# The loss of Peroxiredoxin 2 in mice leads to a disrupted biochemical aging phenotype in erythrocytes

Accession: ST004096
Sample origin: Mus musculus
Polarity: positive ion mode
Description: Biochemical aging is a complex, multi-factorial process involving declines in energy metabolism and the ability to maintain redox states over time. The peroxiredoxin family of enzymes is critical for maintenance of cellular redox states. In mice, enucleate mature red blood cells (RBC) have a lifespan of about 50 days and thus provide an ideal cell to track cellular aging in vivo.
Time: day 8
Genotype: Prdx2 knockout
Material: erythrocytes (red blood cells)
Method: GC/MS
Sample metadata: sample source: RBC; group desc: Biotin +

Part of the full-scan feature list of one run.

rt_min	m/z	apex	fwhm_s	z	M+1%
9.56	147.1	2.5e6	1	1	19
9.56	203.2	1.8e6	1	1	22
9.56	75.0	7.3e5	1	1	10
9.56	74.1	6.6e5	1	-	-
9.56	226.4	6.3e5	1	-	-
9.56	126.0	6.0e5	1	1	16
9.56	128.1	5.8e5	1	-	-
9.56	211.2	3.9e5	1	1	18
9.56	155.2	3.5e5	1	-	-
9.57	72.0	3.6e5	2	-	-
9.71	270.6	1.3e6	1	-	-
9.71	72.0	8.0e5	2	-	-
9.71	243.2	3.9e5	1	1	21
9.71	127.7	3.0e5	1	-	-
9.71	54.3	3.0e5	1	-	-
9.72	73.0	1.9e7	1	1	13
9.72	117.0	1.3e7	1	1	8
9.72	75.0	1.2e7	1	1	6
9.72	271.3	1.1e7	1	1	22
9.72	129.0	5.6e6	1	1	16
9.72	132.1	3.5e6	1	-	-
9.72	55.1	2.7e6	1	-	-
9.72	145.1	2.6e6	1	1	18
9.72	131.1	2.4e6	1	-	-
9.72	116.0	1.5e6	1	-	-
9.72	69.1	1.0e6	1	-	-
9.72	57.1	8.8e5	1	-	-
9.72	270.2	7.9e5	2	-	-
9.72	133.1	6.9e5	1	-	-
9.72	227.3	5.9e5	1	1	17
9.72	56.1	5.6e5	1	-	-
9.72	201.2	5.4e5	1	1	21
9.72	61.1	5.2e5	1	-	-
9.72	81.1	4.6e5	1	-	-
9.72	95.1	4.5e5	1	-	-
9.72	83.1	4.3e5	1	-	-
9.72	97.1	4.0e5	2	-	-
9.72	67.1	4.0e5	1	-	-
9.72	71.1	3.9e5	1	-	-
9.72	269.0	3.8e5	1	-	-
9.72	143.2	3.6e5	1	-	-
9.72	98.1	3.4e5	1	-	-
9.72	269.6	3.2e5	1	-	-
9.72	84.1	3.2e5	1	-	-
9.72	187.2	3.1e5	1	1	11
9.72	70.1	3.0e5	1	-	-
9.72	58.1	3.0e5	1	-	-
9.72	104.9	2.7e5	1	-	-
9.72	59.1	2.7e5	1	-	-
9.74	299.2	9.3e5	1	1	21
9.74	357.1	4.8e5	1	1	26
9.83	253.1	5.1e5	1	-	-
9.83	331.1	2.7e5	1	1	28
9.84	156.1	8.1e5	1	1	19
9.84	155.1	4.5e5	1	-	-
9.84	73.0	1.3e6	1	-	-
10.03	299.1	1.6e6	1	-	-
10.03	357.2	7.8e5	1	1	27
10.03	72.0	7.7e5	2	-	-
10.03	224.5	5.7e5	1	-	-
10.03	223.9	3.7e5	1	-	-
10.03	387.2	3.2e5	1	-	-
10.03	315.2	2.9e5	1	1	31
10.03	215.2	2.8e5	1	-	-
10.03	73.0	2.2e7	1	1	8
10.03	218.2	2.0e7	1	1	20
10.03	226.1	8.9e6	1	1	25
10.03	147.1	4.4e6	1	1	16
10.03	228.1	2.9e6	1	1	20
10.03	100.1	1.9e6	1	-	-
10.03	217.1	1.3e6	1	-	-
10.03	300.2	1.2e6	1	-	-
10.03	225.2	1.1e6	1	-	-
10.03	216.5	9.0e5	1	-	-
10.03	125.1	7.9e5	1	-	-
10.03	133.0	7.6e5	1	-	-
10.03	301.2	5.8e5	1	-	-
10.03	211.1	5.4e5	1	-	-
10.03	216.0	5.4e5	1	-	-
10.03	103.0	5.4e5	1	1	10
10.03	131.1	5.3e5	1	-	-
10.03	59.1	5.2e5	1	-	-
10.03	302.2	4.8e5	1	1	34
10.03	101.1	4.5e5	1	-	-
10.03	145.8	4.1e5	1	-	-
10.03	132.1	3.8e5	2	-	-
10.03	127.0	3.0e5	1	-	-
10.03	58.1	2.7e5	1	-	-
10.03	130.1	3.6e5	1	-	-
10.03	71.1	3.6e5	2	-	-
10.07	265.1	2.9e5	1	1	21
10.12	73.1	8.1e5	2	1	13
10.12	174.2	3.1e5	1	1	17
10.12	142.2	4.1e5	1	-	-
10.28	147.1	3.1e5	9	-	-
10.31	206.7	2.9e5	2	-	-
10.33	73.1	5.5e5	1	-	-
10.51	73.1	1.4e6	1	1	8
10.51	188.1	2.8e5	1	1	18
10.60	92.1	3.5e6	1	1	9
10.60	91.1	2.5e6	1	-	-
10.60	246.3	6.7e5	1	1	14
10.61	57.1	5.1e5	1	1	7
10.73	317.3	1.0e6	1	1	35
10.73	156.2	8.0e5	1	1	15
10.73	147.1	4.7e5	2	-	-
10.74	73.0	2.8e6	1	1	8
10.74	174.1	2.0e6	1	1	16
10.74	128.1	5.7e5	1	1	17
10.74	230.2	3.3e5	1	1	14
11.35	313.3	1.8e6	1	1	22
11.36	73.1	2.7e6	1	-	-
11.36	117.0	1.9e6	1	1	10
11.36	75.0	1.6e6	1	1	10
11.36	129.1	8.0e5	1	-	-
11.36	132.1	7.6e5	1	-	-
11.36	145.1	6.4e5	1	1	17
11.36	55.1	4.9e5	1	-	-
11.36	74.2	3.6e5	1	-	-
11.36	116.2	3.3e5	1	-	-
11.36	131.1	2.7e5	1	-	-
11.54	191.1	3.4e5	1	1	13
11.54	73.0	9.1e5	1	-	-
11.54	217.2	5.9e5	1	1	20
11.54	305.2	5.4e5	1	-	-
11.55	147.2	3.7e5	2	-	-
11.62	92.1	4.8e6	1	1	11
11.62	91.1	4.3e6	1	-	-
11.62	274.3	7.6e5	1	1	27
11.62	57.2	5.7e5	1	1	6
11.62	133.1	5.5e5	1	-	-
11.62	55.1	4.6e5	1	-	-
11.62	105.1	4.4e5	1	-	-
11.92	299.2	1.2e6	1	1	24
11.92	211.1	5.5e5	1	1	18
11.92	297.1	4.6e5	1	-	-
11.92	298.1	3.3e5	1	-	-
11.92	387.2	2.7e5	1	-	-
11.93	73.1	1.0e6	2	1	12
12.01	299.1	3.9e5	1	1	26
12.01	73.0	1.3e6	2	1	13
12.01	227.1	2.9e5	1	-	-
12.06	117.0	3.4e5	2	1	14
12.06	117.2	4.8e5	2	1	10
12.06	129.1	3.1e5	1	-	-
12.06	55.1	3.0e5	2	-	-
12.06	75.0	6.3e5	3	1	9
12.15	73.0	1.9e6	1	-	-
12.15	117.1	1.3e6	1	1	11
12.15	75.0	1.1e6	1	1	6
12.15	341.4	7.4e5	1	1	33
12.15	129.0	6.9e5	1	1	7
12.15	132.2	5.2e5	1	-	-
12.15	145.1	4.8e5	1	1	16
12.15	55.1	3.4e5	1	-	-
12.15	131.3	2.7e5	1	-	-
12.41	92.1	4.1e6	1	1	10
12.41	91.1	2.8e6	1	-	-
12.41	302.4	7.3e5	1	1	22
12.41	57.2	5.0e5	1	1	6
12.41	133.1	4.6e5	1	-	-
12.41	55.0	3.2e5	2	-	-
12.41	105.2	3.0e5	1	-	-
12.41	90.2	2.9e5	1	-	-
12.59	75.0	5.0e5	2	1	13
12.59	73.1	7.0e5	3	-	-
12.59	79.1	3.3e5	1	-	-
12.59	67.0	2.9e5	1	-	-
12.59	93.1	2.8e5	1	-	-
12.60	147.1	3.5e5	6	-	-
13.06	92.1	4.5e6	1	1	11
13.06	91.1	3.2e6	1	-	-
13.06	330.4	7.5e5	1	1	22
13.06	57.1	5.6e5	1	1	5
13.06	133.1	5.2e5	1	-	-
13.06	105.1	3.5e5	1	-	-
13.06	90.4	3.4e5	1	-	-
13.06	55.2	3.4e5	1	-	-
13.06	71.1	3.0e5	1	-	-
13.06	104.0	2.8e5	1	-	-
13.37	73.0	1.1e6	2	1	10
13.51	72.5	3.0e5	1	-	-
13.60	281.1	2.7e5	13	-	-
13.88	206.5	3.0e5	2	-	-
14.04	72.7	3.8e5	1	-	-
14.09	206.6	5.6e5	1	-	-
14.12	206.5	4.2e5	2	-	-
14.21	206.2	3.0e5	3	-	-
14.38	206.6	6.0e5	2	-	-
14.65	119.1	2.7e5	2	-	-
14.71	333.4	2.7e6	1	1	22
14.71	374.4	2.2e6	1	1	27
14.71	359.4	1.7e6	2	1	32
14.71	373.4	1.4e6	1	-	-
14.71	151.2	1.4e6	2	-	-
14.71	165.2	1.3e6	2	-	-
14.71	113.2	1.0e6	2	-	-
14.71	261.3	9.0e5	1	1	27
14.71	332.4	8.8e5	2	-	-
14.71	166.2	7.4e5	1	-	-
14.71	358.4	6.9e5	1	-	-
14.71	126.2	6.9e5	2	-	-
14.71	153.2	6.9e5	2	-	-
14.71	260.3	6.7e5	2	-	-
14.71	221.3	6.4e5	2	-	-
14.71	99.1	6.1e5	2	-	-
14.71	139.2	5.5e5	2	-	-
14.71	112.2	5.3e5	1	-	-
14.71	220.3	4.9e5	2	-	-
14.71	167.2	4.8e5	2	-	-
14.71	449.5	3.7e5	2	1	42
14.71	98.2	3.7e5	2	-	-
14.71	190.2	3.6e5	2	-	-
14.71	464.5	3.5e5	2	-	-
14.71	372.4	3.3e5	1	-	-
14.71	86.2	3.3e5	1	-	-
14.71	343.3	2.9e5	1	-	-
14.71	131.1	5.3e6	2	-	-
14.71	76.1	1.3e6	2	-	-
14.71	125.1	1.3e6	2	-	-
14.71	150.2	1.1e6	2	-	-
14.71	124.1	8.4e5	2	-	-
14.71	206.3	7.3e5	2	-	-
14.71	136.2	6.9e5	2	-	-
14.71	164.2	6.8e5	2	-	-
14.71	179.2	5.9e5	2	-	-
14.71	152.2	5.7e5	2	-	-
14.71	218.3	5.3e5	2	-	-
14.71	138.2	4.7e5	2	-	-
14.71	192.2	4.2e5	2	-	-
14.71	234.3	3.8e5	2	-	-
14.71	178.2	3.2e5	2	-	-
14.72	110.1	6.4e5	2	-	-
14.72	341.1	5.4e5	15	-	-
14.72	327.0	4.6e5	2	-	-
14.72	340.2	3.2e5	2	-	-
14.72	311.2	3.1e5	2	-	-
14.72	329.4	1.4e7	1	1	26
14.72	75.0	8.3e6	1	-	-
14.72	368.4	6.5e6	1	1	31
14.72	81.1	6.0e6	1	1	12
14.72	57.1	5.6e6	2	1	6
14.72	107.1	4.8e6	1	-	-
14.72	328.4	4.8e6	1	-	-
14.72	353.4	4.7e6	1	1	32
14.72	130.1	4.3e6	1	-	-
14.72	133.1	4.1e6	2	-	-
14.72	93.1	3.9e6	1	-	-
14.72	147.1	3.9e6	1	-	-
14.72	120.1	3.8e6	1	-	-
14.72	109.1	3.3e6	2	-	-
14.72	161.2	3.1e6	1	-	-
14.72	247.3	2.9e6	1	1	21
14.72	135.1	2.8e6	2	-	-
14.72	255.3	2.7e6	1	1	22
14.72	213.2	2.7e6	1	-	-
14.72	160.2	2.7e6	1	-	-
14.72	149.2	2.0e6	2	-	-
14.72	458.4	1.9e6	1	1	36
14.72	123.1	1.9e6	2	-	-
14.72	163.2	1.9e6	2	-	-
14.72	117.1	1.8e6	1	-	-
14.72	203.2	1.7e6	1	-	-
14.72	146.2	1.7e6	2	-	-
14.72	106.1	1.6e6	1	-	-
14.72	94.2	1.5e6	1	-	-
14.72	275.3	1.5e6	2	1	22
14.72	217.3	1.5e6	1	-	-
14.72	122.2	1.4e6	2	-	-
14.72	173.2	1.4e6	1	-	-
14.72	367.5	1.4e6	1	-	-
14.72	118.1	1.4e6	1	-	-
14.72	219.3	1.3e6	2	-	-
14.72	111.1	1.3e6	2	-	-
14.72	108.2	1.3e6	2	-	-
14.72	134.1	1.3e6	2	-	-
14.72	148.2	1.3e6	2	-	-
14.72	443.4	1.3e6	1	1	26
14.72	175.2	1.2e6	1	-	-
14.72	127.1	1.1e6	2	-	-
14.72	201.2	1.1e6	1	-	-
14.72	92.1	1.0e6	2	-	-
14.72	155.1	1.0e6	1	-	-
14.72	56.1	1.0e6	2	-	-
14.72	326.4	1.0e6	1	-	-
14.72	215.3	1.0e6	1	-	-
14.72	233.3	1.0e6	2	-	-
14.72	193.2	1.0e6	2	-	-
14.72	189.3	1.0e6	1	-	-
14.72	301.4	9.8e5	1	1	34
14.72	177.2	9.6e5	2	-	-
14.72	80.1	9.3e5	2	-	-
14.72	205.3	9.3e5	2	-	-
14.72	137.2	8.9e5	2	-	-
14.72	171.2	8.9e5	1	-	-
14.72	187.2	8.5e5	2	-	-
14.72	214.3	8.5e5	1	-	-
14.72	162.2	8.4e5	2	-	-
14.72	274.3	8.4e5	1	-	-
14.72	191.2	8.3e5	2	-	-
14.72	185.2	8.2e5	1	-	-
14.72	116.1	8.2e5	2	-	-
14.72	229.2	7.8e5	1	1	25
14.72	104.1	7.6e5	1	-	-
14.72	70.1	7.6e5	2	-	-
14.72	259.3	7.2e5	1	-	-
14.72	246.3	7.1e5	2	-	-
14.72	68.2	7.0e5	2	-	-
14.72	174.2	7.0e5	1	-	-
14.72	197.2	6.7e5	1	-	-
14.72	156.2	6.6e5	1	-	-
14.72	103.1	5.9e5	1	-	-
14.72	227.3	5.9e5	1	-	-
14.72	172.2	5.6e5	1	-	-
14.72	141.1	5.5e5	1	-	-
14.72	273.3	5.5e5	1	-	-
14.72	340.5	5.2e5	2	-	-
14.72	200.2	5.2e5	1	-	-
14.72	78.1	5.1e5	2	-	-
14.72	101.0	5.0e5	2	-	-
14.72	325.4	4.8e5	2	-	-
14.72	169.1	4.7e5	1	-	-
14.72	204.3	4.7e5	2	-	-
14.72	283.2	4.6e5	1	1	23
14.72	228.3	4.6e5	2	-	-
14.72	241.2	4.4e5	1	1	12
14.72	181.2	4.4e5	2	-	-
14.72	176.2	4.3e5	2	-	-
14.72	188.3	4.2e5	2	-	-
14.72	216.3	4.0e5	2	-	-
14.72	195.2	4.0e5	1	-	-
14.72	186.2	4.0e5	1	-	-
14.72	457.5	3.9e5	2	-	-
14.72	196.2	3.9e5	1	-	-
14.72	202.3	3.9e5	2	-	-
14.72	324.7	3.8e5	2	-	-
14.72	183.2	3.8e5	1	-	-
14.72	339.4	3.7e5	1	-	-
14.72	154.2	3.6e5	2	-	-
14.72	313.3	3.5e5	1	-	-
14.72	168.1	3.4e5	2	-	-
14.72	142.7	3.1e5	2	-	-
14.72	311.4	3.0e5	2	-	-
14.72	170.2	2.9e5	1	-	-
14.72	253.2	2.8e5	1	-	-
14.72	300.4	2.8e5	1	-	-
14.72	314.3	2.8e5	1	-	-
14.73	129.0	2.4e7	1	-	-
14.73	73.0	1.6e7	1	1	13
14.73	95.1	7.8e6	1	1	12
14.73	119.1	6.4e6	1	-	-
14.73	121.1	6.3e6	1	-	-
14.73	145.1	5.9e6	1	-	-
14.73	55.1	5.7e6	1	-	-
14.73	69.1	4.8e6	1	-	-
14.73	105.1	4.8e6	1	-	-
14.73	71.1	4.4e6	2	-	-
14.73	159.2	4.2e6	1	-	-
14.73	91.1	3.6e6	1	-	-
14.73	79.1	3.3e6	1	-	-
14.73	143.2	2.9e6	1	-	-
14.73	67.1	2.9e6	1	-	-
14.73	83.1	2.7e6	2	1	12
14.73	132.2	1.7e6	2	-	-
14.73	144.2	1.5e6	1	-	-
14.73	157.2	1.4e6	1	-	-
14.73	77.1	1.3e6	1	-	-
14.73	158.2	1.3e6	1	-	-
14.73	199.2	1.3e6	1	-	-
14.73	115.1	7.8e5	1	-	-
14.73	72.0	7.0e5	1	-	-
14.73	142.2	6.7e5	2	-	-
14.73	245.4	5.9e5	1	-	-
14.73	212.2	5.2e5	1	-	-
14.73	228.2	4.7e5	2	-	-
14.73	89.1	4.5e5	1	-	-
14.73	61.1	4.1e5	1	-	-
14.73	366.3	4.0e5	2	-	-
14.73	211.2	3.8e5	1	-	-
14.73	231.3	3.8e5	2	-	-
14.73	53.1	3.7e5	1	-	-
14.73	443.0	3.5e5	2	-	-
14.73	299.4	3.5e5	1	-	-
14.73	194.3	3.3e5	2	-	-
14.73	198.3	3.0e5	1	-	-
14.73	352.3	2.9e5	2	-	-
14.73	90.4	3.6e5	2	-	-
14.98	206.1	3.4e5	3	-	-
15.47	280.6	3.8e5	5	-	-
15.58	206.4	3.7e5	2	-	-
15.70	72.3	2.8e5	4	-	-
15.88	311.3	3.9e5	3	1	35
15.92	206.2	3.3e5	2	-	-
16.06	72.4	2.9e5	1	-	-
16.09	96.0	2.8e5	20	-	-
16.25	280.7	2.8e5	2	-	-
16.26	206.4	3.7e5	2	-	-
16.36	191.1	3.5e5	15	-	-
16.38	311.3	1.1e6	2	1	26
16.38	310.5	3.0e5	2	-	-
